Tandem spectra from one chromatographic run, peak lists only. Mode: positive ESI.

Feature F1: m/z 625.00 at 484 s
strong (>30%): 268.2638 411.1987
medium (5-30%): 95.0859 107.0851 109.1012 119.0856 121.1008 123.0803 177.1272 314.2842 333.2040 335.2189 337.2346 389.2289 391.2434 399.2009 405.2261 412.2018 433.2556 463.2663 491.2984 563.3733

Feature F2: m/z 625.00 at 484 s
strong (>30%): 268.2637 411.1990
medium (5-30%): 91.0542 107.0856 119.0854 121.1009 123.0803 177.1267 205.1229 269.2670 300.2799 314.2843 333.2029 335.2181 389.2297 391.2433 399.2015 412.2032 463.2674 477.2794 491.2963 563.3735

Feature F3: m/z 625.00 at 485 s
strong (>30%): 268.2634 411.1982
medium (5-30%): 91.0544 107.0858 109.1017 119.0853 121.1013 123.0806 177.1270 205.1229 269.2668 300.2781 314.2840 333.2030 335.2183 389.2292 391.2454 412.2020 433.2546 463.2643 491.2956 563.3726

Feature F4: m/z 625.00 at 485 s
strong (>30%): 268.2636 411.1987
medium (5-30%): 107.0855 119.0858 121.1009 123.0807 177.1270 205.1221 269.2669 314.2838 333.2034 389.2290 391.2441 412.2027 563.3735
weak (<5%): 91.0544 112.1125 133.1002 135.0802 159.1163 433.2556 447.2700

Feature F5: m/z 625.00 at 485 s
strong (>30%): 411.1985
medium (5-30%): 107.0857 119.0852 121.1012 123.0804 135.0807 177.1270 205.1221 268.2638 314.2840 333.2030 389.2295 391.2448 412.2015 563.3736
weak (<5%): 91.0544 105.0703 109.1012 112.1122 159.1162 269.2672 463.2671

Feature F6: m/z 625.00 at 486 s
strong (>30%): 411.1987
medium (5-30%): 91.0546 105.0700 107.0854 109.1012 112.1125 119.0859 121.1010 123.0806 135.0807 177.1272 205.1224 268.2636 314.2840 333.2027 389.2298 391.2436 412.2025 433.2575 447.2701 463.2666 563.3747

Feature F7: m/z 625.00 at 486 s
strong (>30%): 411.1981
medium (5-30%): 91.0544 107.0859 112.1124 119.0854 121.1010 123.0807 177.1265 205.1225 268.2634 314.2834 319.1887 333.2042 389.2282 391.2450 405.2272 412.2023 433.2549 447.2704 463.2702 477.2805 563.3716

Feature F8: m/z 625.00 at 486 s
strong (>30%): 411.1989
medium (5-30%): 91.0546 105.0704 107.0854 109.1010 112.1123 119.0858 121.1008 123.0807 135.0811 314.2841 319.1893 326.2837 333.2031 389.2293 391.2457 412.2021 433.2555 435.2697 447.2726 463.2672 563.3726

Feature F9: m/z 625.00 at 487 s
strong (>30%): 123.0804 314.2833 333.2033 411.1985
medium (5-30%): 107.0855 109.1011 112.1123 119.0855 121.1008 302.2846 319.1891 389.2298 391.2440 433.2552 435.2688 447.2702 449.2846 463.2663 489.2867 491.2941 521.3057 563.3707

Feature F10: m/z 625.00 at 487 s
strong (>30%): 107.0852 112.1120 119.0858 121.1011 123.0804 314.2838 326.2841 333.2042 366.1676 389.2292 391.2454 411.1989 433.2557 447.2688 463.2668 491.2934 563.3728
medium (5-30%): 109.1015 133.0998 302.2840 477.2809 489.2881

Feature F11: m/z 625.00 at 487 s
strong (>30%): 107.0855 109.1015 112.1120 119.0858 121.1007 123.0805 133.1001 302.2839 314.2835 333.2044 366.1676 377.2290 389.2303 391.2440 411.1989 433.2557 435.2709 447.2694 463.2657 477.2799 491.2970 563.3710

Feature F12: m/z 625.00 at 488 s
strong (>30%): 107.0854 119.0857 121.1006 123.0805 135.0805 302.2849 314.2836 326.2831 333.2040 375.2167 377.2291 389.2287 391.2430 411.1991 433.2542 435.2717 447.2709 449.2842 463.2688 477.2822 491.2954 563.3712

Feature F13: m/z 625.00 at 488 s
strong (>30%): 121.1008 123.0805 314.2840 377.2304 391.2439 411.1993 433.2556 447.2693 563.3709
medium (5-30%): 107.0859 109.1014 112.1125 119.0861 135.0808 302.2844 326.2845 333.2030 389.2315 463.2654 489.2847 521.3065 561.3529

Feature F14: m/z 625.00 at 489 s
strong (>30%): 123.0806 314.2838 411.1988
medium (5-30%): 107.0858 109.1015 119.0856 121.1011 133.1003 302.2844 326.2842 333.2033 335.2181 377.2287 391.2444 412.2023 433.2542 435.2707 447.2697 463.2687 491.2948 521.3064 563.3705

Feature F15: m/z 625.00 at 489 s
strong (>30%): 123.0805 314.2839 411.1990
medium (5-30%): 107.0853 112.1123 119.0856 121.1008 326.2838 333.2050 335.2181 375.2151 381.2632 389.2304 391.2436 412.2029 433.2557 447.2713 449.2859 463.2691 491.2956 521.3094 563.3728

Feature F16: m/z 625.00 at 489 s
strong (>30%): 112.1124 123.0812 411.1999
medium (5-30%): 67.0543 81.0701 91.0540 93.0701 95.0858 105.0700 107.0861 109.1017 119.0862 121.1011 314.2844 326.2852 333.2056 335.2192 381.2636 391.2438 412.2037 433.2538 447.2679

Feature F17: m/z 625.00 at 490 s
strong (>30%): 123.0807 314.2844 335.2185 411.1988
medium (5-30%): 91.0546 107.0855 109.1012 112.1123 119.0856 121.1008 326.2841 375.2158 381.2626 391.2430 412.2027 433.2574 447.2673 449.2816 477.2841 491.2950 521.3046 563.3708

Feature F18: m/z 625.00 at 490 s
strong (>30%): 112.1123 123.0804 314.2843 335.2182 411.1984
medium (5-30%): 107.0849 109.1013 119.0860 121.1016 133.1001 375.2146 381.2629 391.2436 412.2029 433.2560 435.2705 447.2709 449.2858 463.2659 489.2845 521.3080 563.3718

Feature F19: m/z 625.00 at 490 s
strong (>30%): 112.1122 123.0810 314.2849 335.2189 411.1997
medium (5-30%): 107.0859 109.1014 119.0857 121.1007 326.2854 375.2152 389.2293 391.2449 403.2454 412.2037 433.2574 447.2684 449.2867 463.2649 477.2825 489.2860 491.2957

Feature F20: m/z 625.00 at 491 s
strong (>30%): 123.0802 314.2840 335.2175 391.2446 411.1984
medium (5-30%): 91.0546 107.0854 112.1115 119.0855 121.1006 316.3001 326.2846 405.2269 433.2546 435.2712 447.2678 449.2849 463.2671 477.2822 491.2957 519.2935 521.3043

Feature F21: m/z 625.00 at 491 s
strong (>30%): 121.1007 123.0806 314.2843 335.2196 391.2436 411.1992 433.2547 447.2711
medium (5-30%): 107.0860 109.1015 112.1123 119.0854 316.2986 326.2843 377.2291 389.2302 403.2447 419.2422 435.2723 449.2862 455.1934 521.3065

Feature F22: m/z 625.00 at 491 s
strong (>30%): 109.1016 112.1124 119.0858 121.1011 123.0808 314.2844 326.2845 335.2195 375.2147 389.2278 391.2432 411.1989 421.2576 433.2560 447.2725 455.1940 463.2682 477.2781 491.2963
medium (5-30%): 107.0851 403.2442 519.2908

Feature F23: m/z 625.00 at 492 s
strong (>30%): 109.1010 112.1124 119.0856 121.1009 123.0804 314.2841 326.2842 335.2179 345.2033 357.2208 377.2305 389.2299 391.2442 411.1990 433.2545 435.2721 447.2715 455.1927 463.2706 477.2816 491.2990 521.3052

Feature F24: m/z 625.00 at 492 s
strong (>30%): 105.0700 107.0862 109.1013 112.1121 119.0854 121.1013 123.0806 135.0810 314.2845 326.2844 335.2175 345.2037 357.2230 375.2150 389.2290 391.2438 411.1995 433.2554 447.2709 455.1924 463.2661 491.2953

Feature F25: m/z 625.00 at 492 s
strong (>30%): 91.0543 107.0859 109.1011 119.0857 121.1014 123.0805 314.2844 326.2838 345.2044 357.2240 389.2298 391.2438 403.2444 411.1998 433.2548 435.2728 447.2707 449.2874 463.2675 477.2800 491.2934 521.3075

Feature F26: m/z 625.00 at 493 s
strong (>30%): 91.0547 107.0856 109.1017 119.0854 121.1010 123.0809 133.1008 137.0969 314.2846 326.2855 335.2200 345.2049 357.2240 389.2287 391.2453 411.1996 433.2560 435.2713 447.2717 449.2853 463.2659 489.2868

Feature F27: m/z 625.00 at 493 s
strong (>30%): 91.0546 107.0856 109.1012 119.0860 121.1007 123.0803 314.2843 326.2848 335.2186 345.2039 357.2238 375.2155 391.2441 403.2463 411.1992 421.2566 433.2572 435.2714 447.2689 463.2667 477.2842 491.2962

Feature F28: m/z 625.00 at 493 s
strong (>30%): 91.0545 119.0858 121.1008 123.0806 314.2845 335.2196 345.2039 391.2446 411.1992 415.2327 433.2554 447.2722 463.2683
medium (5-30%): 107.0855 357.2227 375.2149 403.2446 405.2590 435.2697 477.2849 491.2977 521.3062

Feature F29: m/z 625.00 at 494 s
strong (>30%): 91.0547 119.0859 123.0810 314.2845 345.2029 391.2443 411.1993 433.2576 447.2693
medium (5-30%): 105.0705 107.0856 109.1013 121.1013 326.2843 333.2040 335.2183 339.1786 403.2436 415.2337 435.2715 491.2995 521.3079

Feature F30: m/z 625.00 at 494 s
strong (>30%): 91.0547 119.0857 123.0806 314.2839 335.2182 339.1781 345.2049 391.2446 411.1995 415.2355 433.2566 447.2701
medium (5-30%): 107.0860 112.1125 121.1010 333.2029 403.2454 435.2725 437.1982 463.2646 477.2820 491.2968

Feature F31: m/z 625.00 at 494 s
strong (>30%): 107.0858 119.0859 121.1013 123.0807 314.2844 335.2190 339.1781 345.2052 391.2442 403.2435 411.1996 433.2561 447.2707 463.2657
medium (5-30%): 91.0547 105.0704 326.2852 333.2049 415.2327 435.2707 491.2973 521.3046

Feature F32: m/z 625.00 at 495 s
strong (>30%): 91.0547 107.0861 109.1013 119.0861 121.1017 123.0804 314.2842 333.2052 335.2194 339.1783 389.2319 391.2447 403.2440 411.1995 433.2568 435.2706 447.2695 449.2849 463.2682 477.2831 491.2965 521.3066

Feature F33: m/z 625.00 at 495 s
strong (>30%): 105.0696 107.0850 109.1011 119.0856 121.1009 123.0807 133.0997 314.2838 329.2972 333.2040 335.2177 339.1779 389.2311 391.2444 411.2000 433.2566 435.2711 447.2729 463.2664 477.2826 491.2948
medium (5-30%): 403.2447

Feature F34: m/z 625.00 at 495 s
strong (>30%): 91.0547 95.0859 105.0706 107.0857 109.1016 119.0857 121.1011 123.0806 314.2841 329.2973 333.2038 335.2190 339.1780 389.2304 391.2448 411.1992 433.2553 447.2699 449.2854 463.2660
medium (5-30%): 165.1369 403.2460

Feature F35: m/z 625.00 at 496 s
strong (>30%): 107.0855 109.1012 119.0856 121.1012 123.0805 314.2840 328.3000 329.2961 333.2033 335.2185 339.1771 391.2440 411.1994 433.2569 445.2591 447.2710 491.2959
medium (5-30%): 112.1126 403.2457 449.2864 477.2832 521.3044

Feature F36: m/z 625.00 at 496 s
strong (>30%): 95.0861 109.1014 119.0859 121.1008 123.0806 314.2843 328.3004 329.2972 333.2035 335.2187 391.2441 411.2003 433.2555 445.2644 447.2719 449.2864 477.2834 521.3088
medium (5-30%): 107.0857 109.0654 389.2291 519.2928

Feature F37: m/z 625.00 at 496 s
strong (>30%): 91.0547 95.0858 107.0860 109.0652 119.0855 121.1008 123.0808 208.1701 314.2838 328.2995 333.2032 335.2191 339.1779 389.2300 391.2443 401.2489 403.2458 411.1999 433.2584 445.2664 447.2710 449.2825

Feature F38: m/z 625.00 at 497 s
strong (>30%): 109.0649 121.1011 123.0809 230.1549 314.2854 328.2993 333.2039 335.2183 339.1784 391.2453 401.2498 411.2005 433.2559 445.2646 447.2703
medium (5-30%): 107.0854 109.1016 119.0854 133.1001 208.1698 389.2302 449.2834

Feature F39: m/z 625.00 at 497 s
strong (>30%): 123.0810 335.2198 339.1785 391.2454 401.2503
medium (5-30%): 91.0547 107.0854 109.0652 119.0859 121.1014 133.1005 230.1541 314.2848 328.3001 333.2025 389.2285 402.2553 403.2475 411.2009 433.2551 447.2710 449.2855

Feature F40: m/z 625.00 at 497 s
strong (>30%): 339.1781 401.2506
medium (5-30%): 109.0649 109.1013 119.0859 121.1014 123.0806 133.1001 230.1548 314.2849 328.3000 333.2037 335.2193 389.2310 391.2440 402.2542 403.2477 411.2008 433.2581 447.2708 449.2852 459.2622

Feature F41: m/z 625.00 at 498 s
strong (>30%): 123.0806 339.1779 401.2498
medium (5-30%): 109.0651 109.1014 119.0855 121.1010 133.1002 314.2841 326.2838 328.3002 333.2027 335.2182 389.2305 391.2441 402.2542 403.2467 411.2002 433.2578 447.2706 449.2845 459.2591

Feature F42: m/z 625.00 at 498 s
strong (>30%): 123.0809 133.1002 328.3002 335.2194 339.1777 391.2437 401.2493 411.2011 447.2715 459.2584 485.2517
medium (5-30%): 105.0703 107.0854 109.1017 119.0856 121.1012 314.2846 317.1736 326.2845 333.2045 389.2314 403.2443

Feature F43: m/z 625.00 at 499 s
strong (>30%): 91.0544 105.0702 109.1017 119.0858 121.1013 123.0807 133.1001 314.2847 317.1728 326.2841 328.2999 333.2031 335.2193 339.1768 389.2315 391.2434 401.2491 411.2013 433.2576 447.2719 459.2596 485.2518

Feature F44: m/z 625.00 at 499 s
strong (>30%): 105.0703 109.1017 119.0856 121.1009 123.0808 133.1006 147.1167 314.2840 317.1732 328.3001 333.2027 335.2191 389.2306 391.2444 401.2458 411.2013 433.2564 447.2698 459.2595 463.2703 485.2527 491.2958

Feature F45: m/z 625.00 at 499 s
strong (>30%): 91.0542 105.0701 107.0858 109.1014 119.0856 121.1013 123.0806 133.1005 314.2847 317.1722 326.2844 328.2997 333.2040 335.2183 389.2314 391.2452 411.1991 433.2559 447.2712 449.2840 489.2944 491.2961

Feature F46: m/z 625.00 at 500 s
strong (>30%): 91.0544 105.0702 107.0858 109.1014 119.0854 121.1008 123.0806 133.1004 314.2841 317.1730 326.2841 328.2998 333.2035 335.2198 391.2455 417.2705 433.2569 447.2701 449.2848 477.2837 489.2894 491.2994

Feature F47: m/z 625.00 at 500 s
strong (>30%): 105.0701 109.1015 119.0858 121.1012 123.0806 133.1005 314.2851 317.1732 326.2841 328.3007 331.2362 333.2039 335.2177 389.2316 391.2448 405.2571 433.2552 445.2653 447.2716 489.2956 491.2968 561.3199

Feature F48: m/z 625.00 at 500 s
strong (>30%): 107.0856 109.1021 119.0859 121.1016 123.0807 133.1006 314.2846 326.2853 328.3009 331.2379 333.2035 335.2190 349.2466 389.2306 391.2436 417.2696 423.3609 433.2580 445.2711 447.2710 449.2853 489.2947

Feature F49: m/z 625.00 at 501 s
strong (>30%): 91.0544 95.0857 107.0851 109.1011 112.1122 121.1012 123.0807 328.3001 331.2372 335.2202 391.2462 445.2758 447.2728
medium (5-30%): 81.0707 93.0701 105.0702 119.0856 133.1008 314.2843 349.2439 433.2564 489.2925

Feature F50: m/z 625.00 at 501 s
strong (>30%): 445.2759
medium (5-30%): 107.0856 109.1013 119.0858 121.1012 123.0804 133.0999 314.2841 328.3002 331.2368 333.2035 335.2184 391.2450 433.2579 446.2789 447.2726 489.2912 491.2965 497.2365 503.2921 505.3045 529.2795

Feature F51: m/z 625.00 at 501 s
strong (>30%): 445.2765
medium (5-30%): 107.0854 109.1014 119.0858 121.1013 123.0805 133.0994 185.1534 314.2843 328.2998 331.2375 333.2029 335.2192 389.2324 391.2452 433.2567 446.2797 447.2737 449.2862 497.2347 503.2892 529.2781

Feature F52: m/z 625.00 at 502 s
strong (>30%): 445.2767
medium (5-30%): 91.0545 105.0707 107.0856 119.0855 121.1007 123.0806 133.1006 185.1533 314.2847 328.3002 335.2192 391.2455 405.2580 433.2577 446.2808 447.2746 461.2562 491.2985 497.2381 503.2881 529.2772

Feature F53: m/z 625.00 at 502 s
strong (>30%): 445.2766
medium (5-30%): 91.0542 107.0858 109.1016 119.0857 121.1014 123.0807 133.1005 185.1531 300.2875 328.3009 335.2187 389.2295 391.2449 433.2567 446.2800 447.2740 449.2833 491.2966 497.2371 503.2886 529.2780

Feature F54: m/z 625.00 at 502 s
strong (>30%): 445.2759
medium (5-30%): 107.0859 109.1013 119.0859 121.1007 123.0806 133.1005 185.1537 300.2878 314.2835 328.2998 335.2192 391.2448 433.2560 446.2800 447.2727 449.2844 491.2991 497.2366 503.2885 505.3087 529.2780

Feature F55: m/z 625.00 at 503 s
strong (>30%): 123.0806 335.2195 445.2748
medium (5-30%): 105.0702 109.1012 119.0859 121.1010 133.0997 300.2888 314.2837 328.2997 377.2325 391.2463 397.1852 405.2593 433.2565 446.2804 447.2721 449.2879 491.2956 497.2371 503.2875

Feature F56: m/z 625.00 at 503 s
strong (>30%): 91.0547 105.0704 107.0861 109.1016 119.0854 121.1018 123.0805 133.1007 300.2887 328.3011 333.2036 335.2194 377.2324 391.2441 397.1835 433.2562 445.2719 447.2715 449.2866 491.2991 503.2869 533.3166

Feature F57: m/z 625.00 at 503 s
strong (>30%): 91.0544 109.1012 119.0862 121.1012 123.0808 133.1006 314.2851 328.3000 335.2195 347.2211 389.2317 391.2440 405.2600 412.3215 433.2567 445.2710 447.2716 449.2835 489.2904 491.2975 533.3251 621.4172

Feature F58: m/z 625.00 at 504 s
strong (>30%): 107.0856 119.0854 121.1010 123.0806 133.1003 207.0657 328.3006 333.2038 335.2190 347.2191 391.2451 405.2604 412.3209 433.2554 445.2620 447.2717 461.2985 489.2987 491.3026 519.3030 573.3040 621.4147

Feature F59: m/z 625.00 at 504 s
strong (>30%): 123.0808 207.0653 335.2189 489.3012 573.3043
medium (5-30%): 119.0859 121.1014 149.0235 265.1079 328.2993 347.2189 389.2299 405.2596 412.3212 429.1907 433.2574 447.2718 490.3040 491.3015 533.3159 619.1811 621.4158

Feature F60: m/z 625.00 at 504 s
strong (>30%): 207.0658 489.3021 573.3046
medium (5-30%): 107.0854 109.1013 121.1016 123.0805 149.0237 185.1530 229.0479 265.1076 328.3000 331.1877 335.2195 347.2191 389.2312 429.1902 447.2712 490.3063 491.2998 619.1820 621.4153

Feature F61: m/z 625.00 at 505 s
strong (>30%): 489.3025
medium (5-30%): 121.1014 123.0805 149.0236 185.1533 207.0652 229.0479 265.1076 328.3000 331.1879 335.2185 347.2189 389.2305 429.1905 433.2573 447.2705 490.3060 491.3015 505.2798 573.3037 619.1807 621.4161

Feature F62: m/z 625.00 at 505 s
strong (>30%): 489.3024
medium (5-30%): 107.0856 121.1009 123.0804 149.0237 185.1535 207.0657 229.0475 265.1074 328.2998 335.2190 389.2306 429.1897 447.2700 449.2820 490.3064 491.3022 505.2824 547.3148 573.3033 619.1805 621.4156

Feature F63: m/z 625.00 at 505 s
strong (>30%): 489.3030
medium (5-30%): 121.1012 123.0807 149.0236 185.1533 207.0658 229.0477 265.1078 328.3003 335.2207 389.2302 429.1908 433.2578 447.2713 490.3061 491.3039 497.2380 505.2831 547.3148 573.3042 619.1807 621.4163

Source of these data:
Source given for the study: cover crops
Preparation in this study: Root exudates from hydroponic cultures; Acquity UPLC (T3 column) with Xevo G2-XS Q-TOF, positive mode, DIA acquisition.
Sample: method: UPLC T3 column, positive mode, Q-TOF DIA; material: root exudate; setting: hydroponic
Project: CoverCrop RootExudates LCMS/MS DIA
Tags: cover crops, root exudates
